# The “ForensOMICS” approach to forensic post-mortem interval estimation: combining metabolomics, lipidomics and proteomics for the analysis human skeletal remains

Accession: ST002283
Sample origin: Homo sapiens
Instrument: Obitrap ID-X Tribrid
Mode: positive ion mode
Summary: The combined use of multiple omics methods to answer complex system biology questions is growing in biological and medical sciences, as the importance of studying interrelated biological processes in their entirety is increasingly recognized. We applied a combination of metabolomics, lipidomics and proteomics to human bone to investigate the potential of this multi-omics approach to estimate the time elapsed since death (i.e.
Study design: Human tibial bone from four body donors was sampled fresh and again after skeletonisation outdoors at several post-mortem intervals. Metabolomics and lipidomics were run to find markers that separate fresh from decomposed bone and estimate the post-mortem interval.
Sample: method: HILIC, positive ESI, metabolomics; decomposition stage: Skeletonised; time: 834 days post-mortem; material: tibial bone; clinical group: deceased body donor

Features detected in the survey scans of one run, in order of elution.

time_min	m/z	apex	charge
9.48	554.3024	9.2e4	-
9.48	498.2295	8.5e4	-
9.48	512.2922	8.5e4	-
9.48	564.2735	8.1e4	-
9.48	273.1548	8.0e4	-
9.48	583.3181	7.9e4	-
9.48	571.3185	7.3e4	-
9.48	520.2109	7.2e4	-
9.50	394.2078	1.8e5	-
9.50	246.1440	1.5e5	-
9.50	413.2500	9.9e4	-
9.50	405.1850	8.9e4	-
9.51	371.2397	2.1e5	-
9.51	313.1861	2.0e5	-
9.51	505.2006	1.0e5	-
9.52	175.1072	9.9e4	-
9.52	538.3079	9.4e4	1
9.54	362.9256	1.2e5	-
9.55	314.1812	3.3e5	-
9.55	358.2077	3.1e5	-
9.55	165.0629	3.1e5	-
9.55	227.0995	3.0e5	-
9.55	467.2601	1.9e5	1
9.55	518.2683	1.5e5	-
9.55	617.3000	1.5e5	-
9.55	246.1916	1.5e5	-
9.55	288.9210	1.4e5	-
9.55	430.9128	1.3e5	-
9.55	372.2349	1.2e5	-
9.55	217.1288	1.1e5	-
9.55	451.2269	1.1e5	-
9.55	568.3070	1.1e5	-
9.55	437.2111	1.0e5	-
9.55	188.1024	1.0e5	-
9.55	349.8913	9.9e4	-
9.55	173.4579	9.1e4	-
9.55	625.2918	9.0e4	1
9.55	415.2293	8.9e4	-
9.55	144.0780	8.6e4	-
9.55	323.1681	8.6e4	-
